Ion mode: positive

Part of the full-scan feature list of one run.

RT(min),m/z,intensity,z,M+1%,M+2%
1.59,187.954,8.1e0,-,-,-
1.61,211.969,2.5e1,-,-,-
1.61,538.129,1.1e1,-,-,-
1.62,228.974,4.6e1,-,-,-
1.62,246.155,1.0e1,-,-,-
1.62,323.088,2.3e1,-,-,-
1.64,182.087,1.4e1,-,-,-
1.65,158.006,1.3e1,-,-,-
1.65,385.096,1.0e1,-,-,-
1.67,514.135,2.0e1,-,-,-
1.68,143.964,1.4e1,-,-,-
1.68,127.041,1.2e1,-,-,-
1.68,115.967,9.1e0,-,-,-
1.70,330.066,2.3e1,-,-,-
1.70,259.967,9.1e0,-,-,-
1.71,128.957,3.6e1,-,-,-
1.71,130.051,2.5e1,-,-,-
1.71,236.948,9.0e0,-,-,-
1.75,145.934,1.6e1,-,-,-
1.75,514.148,8.1e0,-,-,-
1.76,117.937,1.6e1,-,-,-
1.83,332.138,4.3e1,-,-,-
1.84,156.972,1.0e1,-,-,-
1.84,130.012,9.1e0,-,-,-
1.84,205.040,3.5e1,-,-,-
1.84,186.962,1.9e1,-,-,-
1.87,119.051,4.2e1,-,-,-
1.87,229.158,3.2e1,-,-,-
1.87,355.074,2.6e1,-,-,-
1.88,484.122,4.6e1,-,-,-
1.88,307.584,4.3e1,-,-,-
1.88,213.983,3.5e1,-,-,-
1.88,171.953,8.9e0,-,-,-
1.89,308.085,3.8e1,-,-,-
1.89,189.964,3.5e1,-,-,-
1.89,152.059,3.0e1,-,-,-
1.89,275.026,1.3e1,-,-,-
1.89,259.047,1.2e1,-,-,-
1.90,159.026,1.2e1,-,-,-
1.92,111.027,1.1e1,-,-,-
1.93,158.008,1.3e1,-,-,-
1.95,115.970,9.1e0,-,-,-
1.98,121.066,1.8e1,-,-,-
2.02,158.012,1.4e1,-,-,-
2.03,111.019,1.0e1,-,-,-
2.04,116.076,9.1e0,-,-,-
2.05,133.109,4.8e1,-,-,-
2.06,186.958,2.1e1,-,-,-
2.07,117.939,1.2e1,-,-,-
2.09,128.955,4.4e1,-,-,-
2.09,114.973,1.5e1,-,-,-
2.10,145.936,1.5e1,-,-,-
2.10,259.082,1.1e1,-,-,-
2.10,307.090,8.1e0,-,-,-
2.12,246.157,1.3e1,-,-,-
2.13,334.170,3.2e1,-,-,-
2.13,191.954,1.1e1,-,-,-
2.15,156.973,1.0e1,-,-,-
2.16,158.007,2.0e1,-,-,-
2.16,112.965,1.1e1,-,-,-
2.17,130.016,9.1e0,-,-,-
2.21,186.960,2.5e1,-,-,-
2.21,115.970,1.0e1,-,-,-
2.22,130.970,4.8e1,-,-,-
2.23,150.058,3.2e1,-,-,-
2.25,114.975,1.4e1,-,-,-
2.26,145.931,1.5e1,-,-,-
2.26,102.011,8.1e0,-,-,-
2.27,203.144,3.5e1,-,-,-
2.27,296.124,1.5e1,-,-,-
2.27,117.940,1.0e1,-,-,-
2.28,159.969,8.9e0,-,-,-
2.29,158.008,2.0e1,-,-,-
2.30,538.139,3.6e1,-,-,-
2.32,356.027,1.6e1,-,-,-
2.33,189.130,2.2e1,-,-,-
2.33,286.141,1.1e1,-,-,-
2.37,186.964,2.8e1,-,-,-
2.38,139.031,1.1e1,-,-,-
2.38,158.003,2.1e1,-,-,-
2.38,145.935,1.7e1,-,-,-
2.39,111.021,1.9e1,-,-,-
2.40,143.038,1.0e1,-,-,-
2.40,179.053,9.1e0,-,-,-
2.41,114.969,1.4e1,-,-,-
2.41,130.013,9.1e0,-,-,-
2.46,186.960,2.9e1,-,-,-
2.47,247.136,2.9e1,-,-,-
2.49,111.023,2.0e1,-,-,-
2.49,215.155,1.1e1,-,-,-
2.50,452.177,9.1e0,-,-,-
2.51,112.958,9.1e0,-,-,-
2.52,158.011,2.2e1,-,-,-
2.55,149.061,2.7e1,1,15,-
2.55,139.025,9.1e0,-,-,-
2.55,131.053,4.8e1,-,-,-
2.56,145.938,1.0e1,-,-,-
2.58,114.975,1.9e1,-,-,-
2.59,137.067,3.0e1,-,-,-
2.62,159.968,9.1e0,-,-,-
2.66,370.003,4.1e1,-,-,-
2.66,203.145,3.1e1,-,-,-
2.66,112.021,1.2e1,-,-,-
2.66,130.011,1.1e1,-,-,-
2.67,195.128,1.0e1,-,-,-
2.69,111.023,2.0e1,-,-,-
2.71,186.964,2.6e1,-,-,-
2.71,308.098,1.4e1,-,-,-
2.73,145.937,1.4e1,-,-,-
2.74,115.963,1.0e1,-,-,-
2.74,117.963,8.1e0,-,-,-
2.76,246.149,1.7e1,-,-,-
2.77,112.965,8.9e0,-,-,-
2.77,159.970,1.2e1,-,-,-
2.77,130.009,9.6e0,-,-,-
2.78,102.018,9.1e0,-,-,-
2.78,158.086,8.1e0,-,-,-
2.79,171.999,9.1e0,-,-,-
2.80,145.938,1.8e1,-,-,-
2.82,158.007,2.9e1,-,-,-
2.83,128.958,3.7e1,-,-,-
2.85,132.107,1.8e1,-,-,-
2.87,141.962,4.1e1,-,-,-
2.87,111.024,3.1e1,-,-,-
2.87,130.014,1.2e1,-,-,-
2.88,111.989,1.4e1,-,-,-
2.89,235.147,3.2e1,-,-,-
2.90,110.020,1.1e1,-,-,-
2.92,335.117,1.5e1,-,-,-
2.92,229.155,9.9e0,-,-,-
2.93,135.107,1.8e1,-,-,-
2.93,114.978,1.2e1,-,-,-
2.95,100.513,1.0e1,-,-,-
2.98,141.963,3.7e1,1,11,-
2.99,111.985,1.2e1,-,-,-
2.99,115.969,1.5e1,-,-,-
3.01,112.024,8.7e0,-,-,-
3.03,130.013,1.2e1,-,-,-
3.03,159.972,1.0e1,-,-,-
3.04,158.010,2.2e1,-,-,-
3.06,111.021,2.5e1,-,-,-
3.09,102.013,1.1e1,-,-,-
3.09,117.940,9.1e0,-,-,-
3.10,229.157,3.9e1,-,-,-
3.10,757.190,2.1e1,-,-,-
3.12,158.005,2.4e1,-,-,-
3.12,111.987,1.6e1,-,-,-
3.13,130.016,1.2e1,-,-,-
3.13,100.512,1.1e1,-,-,-
3.15,229.163,3.0e1,1,20,-
3.18,186.961,3.4e1,-,-,-
3.19,192.072,2.2e1,-,-,-
3.20,111.020,2.5e1,-,-,-
3.22,112.016,1.1e1,-,-,-
3.22,140.052,8.8e0,-,-,-
3.23,483.045,2.7e1,-,-,-
3.23,145.936,1.9e1,-,-,-
3.26,171.997,1.0e1,-,-,-
3.27,130.011,1.0e1,-,-,-
3.27,100.510,9.1e0,-,-,-
3.31,359.238,2.6e1,-,-,-
3.31,111.990,1.3e1,-,-,-
3.32,236.947,1.2e1,-,-,-
3.32,110.021,1.1e1,-,-,-
3.34,114.975,1.0e1,-,-,-
3.34,171.998,8.1e0,-,-,-
3.36,111.021,2.6e1,-,-,-
3.37,128.957,4.7e1,-,-,-
3.37,158.010,2.0e1,-,-,-
3.37,190.051,1.8e1,-,-,-
3.37,102.018,1.4e1,-,-,-
3.37,115.968,1.2e1,-,-,-
3.39,117.939,8.4e0,-,-,-
3.40,111.986,1.1e1,-,-,-
3.40,743.212,8.1e0,-,-,-
3.42,147.047,1.8e1,-,-,-
3.48,693.094,1.1e1,-,-,-
3.48,111.024,2.5e1,-,-,-
3.48,159.963,1.0e1,-,-,-
3.49,115.966,1.4e1,-,-,-
3.50,115.970,1.1e1,-,-,-
3.51,611.174,3.1e1,-,-,-
3.52,111.989,1.6e1,-,-,-
3.53,145.937,1.3e1,-,-,-
3.54,342.178,1.1e1,-,-,-
3.55,117.094,2.9e1,-,-,-
3.55,111.020,2.5e1,-,-,-
3.55,743.217,1.3e1,-,-,-
3.56,141.966,4.0e1,-,-,-
3.56,186.959,2.7e1,-,-,-
3.56,112.959,1.3e1,-,-,-
3.59,436.177,2.6e1,-,-,-
3.59,925.122,1.6e1,-,-,-
3.59,597.152,1.3e1,-,-,-
3.60,693.088,4.3e1,-,-,-
3.60,110.020,1.4e1,-,-,-
3.62,579.146,3.3e1,-,-,-
3.64,495.302,1.2e1,-,-,-
3.64,156.971,1.0e1,-,-,-
3.65,112.020,1.3e1,-,-,-
